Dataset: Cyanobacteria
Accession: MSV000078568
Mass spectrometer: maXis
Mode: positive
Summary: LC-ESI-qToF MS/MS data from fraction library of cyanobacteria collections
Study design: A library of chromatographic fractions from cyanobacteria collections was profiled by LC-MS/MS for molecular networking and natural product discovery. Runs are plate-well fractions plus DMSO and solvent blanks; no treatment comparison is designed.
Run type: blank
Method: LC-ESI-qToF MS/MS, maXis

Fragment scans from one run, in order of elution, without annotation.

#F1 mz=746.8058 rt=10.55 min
226.9530  6
653.3223  3
680.0171  3
693.3557  13
709.3799  100
710.3827  34
710.5583  3
711.3792  12
743.5063  3
744.8232  4

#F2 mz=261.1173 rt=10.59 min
107.0699  74
117.9575  70
128.9537  74
154.9052  70
203.8397  100
219.9500  70
231.1878  67
258.2765  70
259.0851  65
259.1121  86

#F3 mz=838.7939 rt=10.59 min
204.9864  16
226.9526  100
294.9430  25
362.9254  44
430.9175  27
432.9250  17
583.2493  17
700.8086  16
702.8578  38
770.8397  28

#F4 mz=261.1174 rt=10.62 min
108.9167  84
135.9085  82
149.0708  74
157.0725  93
180.9487  75
188.9832  75
219.0917  75
236.2075  100
259.1309  72
259.2855  82

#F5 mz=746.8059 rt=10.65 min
226.9542  4
472.9134  2
653.3195  2
693.3514  7
694.3483  3
709.3795  100
710.3834  35
711.3776  16
744.0350  2
744.8203  3

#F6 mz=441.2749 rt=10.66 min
214.2584  9
226.9482  9
249.9994  8
295.2347  8
306.9110  8
326.3958  8
371.1645  16
438.5033  100
439.2604  11
439.5058  65

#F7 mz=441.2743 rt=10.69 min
158.9691  7
173.1350  6
226.9560  10
371.1608  8
376.8830  7
406.7171  7
424.4631  7
436.2500  6
438.5009  100
439.5084  61

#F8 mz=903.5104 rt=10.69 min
158.9627  15
226.9522  100
362.9318  15
420.8911  12
498.9094  14
537.2618  18
538.2432  12
626.2790  12
702.8649  13
839.4853  17

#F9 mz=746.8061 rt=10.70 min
226.9504  3
242.9198  2
693.3508  6
694.3578  2
709.2949  2
709.3812  100
710.3851  24
711.3830  10
744.8222  2

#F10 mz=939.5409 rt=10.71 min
226.9502  100
362.9312  32
498.9004  38
522.5939  66
523.6110  48
524.6019  37
537.1814  31
566.8932  35
702.8661  31
770.8569  32

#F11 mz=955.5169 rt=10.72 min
226.9525  100
362.9256  52
430.9166  39
586.1926  41
615.2460  95
616.2435  44
675.2421  48
952.5545  39
953.5457  48
953.5691  40

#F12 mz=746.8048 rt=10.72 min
200.9534  2
226.9597  2
693.3416  7
694.3600  2
709.3813  100
710.3842  29
711.3795  12
744.8318  3

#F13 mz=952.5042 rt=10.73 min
158.9637  56
218.9240  56
226.9514  92
270.9860  74
362.9251  70
414.8981  57
608.8887  64
615.2432  100
931.2635  54
949.7198  57

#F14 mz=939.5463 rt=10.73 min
158.9624  31
226.9506  100
522.5950  31
523.6022  31
566.8947  46
632.4019  36
661.4017  37
935.6339  29
936.6380  37
937.5584  31

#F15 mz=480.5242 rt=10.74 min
158.9614  39
181.1202  39
184.8866  42
219.1773  42
228.2739  44
298.8842  48
335.1438  42
441.2970  100
478.2416  62
478.2925  52

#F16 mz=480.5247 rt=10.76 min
219.1806  68
228.2683  59
257.9667  48
258.2737  57
295.2214  53
390.9404  54
441.2978  100
442.3017  52
478.2381  58
478.2947  49

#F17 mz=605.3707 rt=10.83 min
200.9559  60
226.9479  60
265.9595  51
294.9375  40
469.9224  41
493.2716  84
494.2840  55
549.3491  35
602.4096  65
603.4091  100

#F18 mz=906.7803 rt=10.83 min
158.9593  29
226.9515  100
362.9244  30
430.9157  30
498.9065  40
626.2675  23
702.8754  35
839.4833  28
840.5037  17
903.5661  21

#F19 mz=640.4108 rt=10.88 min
174.1581  38
226.9528  100
243.1808  64
272.1969  39
283.2618  42
284.2856  36
362.9416  39
504.2568  41
637.9750  100
638.2491  41

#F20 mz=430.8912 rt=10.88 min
139.1507  7
158.9662  23
159.1626  6
226.9512  100
227.9560  13
253.8790  6
262.0360  6
298.9847  9
362.9145  9
429.3184  7

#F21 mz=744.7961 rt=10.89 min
200.9525  17
226.9553  10
236.1501  10
265.9628  7
324.9957  8
359.2564  7
430.9214  9
693.3549  11
709.3815  100
742.8053  8

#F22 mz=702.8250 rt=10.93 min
158.9654  34
226.9518  100
294.9342  12
346.1573  13
362.9258  28
430.9138  70
498.9040  15
566.8950  12
635.5270  21
636.5147  25

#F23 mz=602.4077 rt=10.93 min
133.0676  64
158.9615  57
207.0626  100
226.9518  57
362.9279  87
376.1691  55
430.9187  91
489.3033  56
545.3738  71
600.4185  85

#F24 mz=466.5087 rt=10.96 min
149.0224  60
158.9741  64
261.1085  67
362.9300  61
374.9073  63
397.1859  61
424.1473  72
463.2545  69
463.2958  100
463.7792  72

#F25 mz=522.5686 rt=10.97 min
184.9334  78
252.9434  45
320.9382  100
321.9459  57
388.9492  52
455.4280  58
517.7028  29
519.4415  42
520.6690  33
520.7077  55

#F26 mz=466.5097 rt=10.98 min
184.9370  45
227.0041  86
259.0851  49
266.0222  84
273.2320  46
327.9583  55
330.2258  49
463.4041  100
463.8949  63
464.4256  72

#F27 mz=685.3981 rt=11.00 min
90.1157  20
236.2032  21
268.0642  24
295.0284  23
363.0186  35
381.1506  21
520.7291  24
654.5596  23
681.9260  21
683.5965  100

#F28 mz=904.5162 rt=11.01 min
159.0016  29
227.0067  100
363.0151  17
431.0182  17
499.0222  23
538.3860  19
555.3719  12
625.4189  18
626.4095  15
839.6970  13

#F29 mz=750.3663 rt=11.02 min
226.9507  3
693.3469  4
709.3768  100
710.3817  47
711.3771  46
712.3814  16
713.3859  3
746.8401  4
747.8486  4

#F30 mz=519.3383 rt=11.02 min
185.9048  45
226.9467  53
257.1348  45
270.3147  46
318.8625  53
330.8752  50
407.2426  100
408.2426  57
516.5067  90
517.3659  84

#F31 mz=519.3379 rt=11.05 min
158.9661  19
226.1316  24
249.9264  22
362.9421  20
407.2408  43
441.2971  25
512.7365  21
516.5186  21
517.3226  26
517.3714  100

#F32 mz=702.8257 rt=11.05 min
158.9646  49
226.9502  72
320.1528  20
362.9257  20
430.9168  100
431.9177  20
529.3231  21
636.5190  20
640.4431  23
700.4698  54

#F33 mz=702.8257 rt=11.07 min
158.9620  32
226.9519  80
294.9431  17
320.1563  19
362.9263  34
430.9133  44
498.9052  18
528.3326  15
566.8931  35
700.4758  100

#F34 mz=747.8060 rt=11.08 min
226.9506  4
693.3441  8
694.3431  7
695.3578  5
709.3810  100
710.3840  60
711.3835  37
712.3812  8
744.8279  6
745.8381  7

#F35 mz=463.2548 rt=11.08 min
98.1022  37
158.9654  83
174.9995  36
226.9514  100
326.8998  38
362.1931  38
373.2027  41
387.1132  35
393.2022  72
461.2398  40

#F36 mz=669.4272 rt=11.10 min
158.9654  35
226.9525  100
283.2632  19
362.9294  18
430.9173  32
497.3062  18
498.8995  16
599.3825  17
667.4120  22
667.4824  22

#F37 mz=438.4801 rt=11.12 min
218.9184  51
242.2845  55
274.2625  53
301.1908  51
353.3881  57
363.3567  57
371.1604  66
400.7719  53
407.8147  71
436.8781  100

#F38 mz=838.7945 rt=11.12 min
158.9647  15
226.9522  100
227.9564  11
362.9280  19
430.9140  16
498.9010  14
566.8878  36
567.8961  11
634.8768  26
702.8597  17

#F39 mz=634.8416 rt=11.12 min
143.0035  11
158.9630  28
226.9511  100
227.9573  15
294.9403  14
362.9267  51
363.9408  11
430.9168  53
431.9240  10
498.9027  27

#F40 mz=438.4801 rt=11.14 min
132.0341  49
301.2390  47
321.9338  84
342.2952  61
356.2063  53
371.2599  100
372.2545  55
389.9369  57
413.7221  53
436.4673  54

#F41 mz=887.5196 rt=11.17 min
531.5003  16
536.5342  15
549.5150  29
559.5121  39
591.5426  31
592.5504  39
608.5569  19
609.5689  100
610.5671  23
611.5667  37

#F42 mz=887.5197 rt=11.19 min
227.0604  78
363.1001  20
531.4839  15
549.5150  23
550.5156  28
591.5449  29
592.5453  23
608.5521  16
609.5652  100
610.5693  39

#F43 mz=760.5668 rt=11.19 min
159.0564  24
227.0587  76
236.2657  84
306.0467  22
352.9690  22
363.0980  28
504.6134  43
522.6343  100
523.6260  21
756.8949  25

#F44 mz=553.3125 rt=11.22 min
216.9751  9
420.9873  10
441.3227  13
497.3973  100
498.3997  37
499.4009  10
538.4490  10
550.7604  20
551.4876  24
551.6421  9

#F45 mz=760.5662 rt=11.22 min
162.1549  14
227.0105  51
236.2059  37
474.4933  100
475.4943  30
504.4906  22
522.5020  28
523.5026  30
756.7437  20
757.7898  15

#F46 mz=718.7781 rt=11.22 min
111.1288  26
222.2193  23
227.0032  100
228.0068  26
325.1408  24
362.3283  23
383.0879  32
431.0195  23
448.0108  35
617.5122  23

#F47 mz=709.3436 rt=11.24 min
159.0014  33
227.0085  100
431.0186  42
641.6666  46
663.6157  46
664.6187  34
705.6454  33
706.7265  88
707.6562  79
707.7265  39

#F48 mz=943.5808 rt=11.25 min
216.9695  27
227.0053  100
363.0202  28
431.0154  22
499.0247  40
703.1603  23
865.4297  20
939.7630  26
940.7314  26
941.7629  43

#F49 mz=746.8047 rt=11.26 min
227.0064  30
479.4781  9
490.3721  8
676.5933  8
693.5121  9
694.5258  9
709.5497  100
710.5479  19
711.5482  31
745.0102  17

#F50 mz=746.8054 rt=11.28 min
195.0506  10
227.0086  15
339.2333  11
431.0176  11
670.7285  9
693.5079  16
709.5480  100
710.5535  16
711.5500  14
745.0041  43

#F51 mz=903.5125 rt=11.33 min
158.9633  25
226.9537  100
362.9293  30
430.9230  33
498.9083  15
537.2548  13
538.2505  20
625.2642  48
702.8654  18
770.8404  23

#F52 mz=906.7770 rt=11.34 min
158.9638  36
226.9515  100
362.9243  40
430.9167  32
555.2336  28
634.8734  63
702.8604  34
770.8523  34
903.5630  60
904.5687  29

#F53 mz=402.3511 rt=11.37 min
105.0435  22
128.9665  25
150.0483  100
197.9202  23
226.8919  21
283.1890  21
304.1574  20
379.9992  23
399.1048  22
400.0973  23

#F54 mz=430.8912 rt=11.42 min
158.8730  11
226.8223  100
227.8251  6
228.8193  5
252.9982  4
294.7634  4
416.0229  4
428.0614  5
429.0746  16
429.1596  4

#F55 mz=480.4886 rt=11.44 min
158.9198  41
228.1705  73
256.1891  100
257.1966  27
257.2262  33
284.2179  28
438.2194  28
441.1818  34
444.7166  27
446.9561  36

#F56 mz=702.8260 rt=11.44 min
158.9191  42
226.8884  100
227.8856  17
362.8263  29
430.7942  48
431.7925  16
566.7357  28
635.3303  16
698.7875  24
699.2924  18

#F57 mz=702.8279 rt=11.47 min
158.9664  52
226.9527  100
362.9267  37
430.9162  77
498.9062  19
566.9013  24
698.5004  16
698.9956  32
699.4988  33
700.4981  15

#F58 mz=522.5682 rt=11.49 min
184.8918  100
209.0450  34
226.9587  45
254.2787  40
270.3207  75
439.1750  36
480.5154  97
481.5256  38
486.5054  37
520.5939  95

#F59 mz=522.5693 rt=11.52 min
149.1338  36
184.8957  37
185.8926  36
270.3148  70
271.3294  38
388.8470  38
480.5129  100
518.8427  40
520.3760  42
520.5809  88

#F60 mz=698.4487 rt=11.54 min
158.9614  18
226.9516  100
273.1185  12
362.9237  19
430.9079  27
498.9048  16
566.8929  15
661.4131  10
696.0172  14
696.5101  14
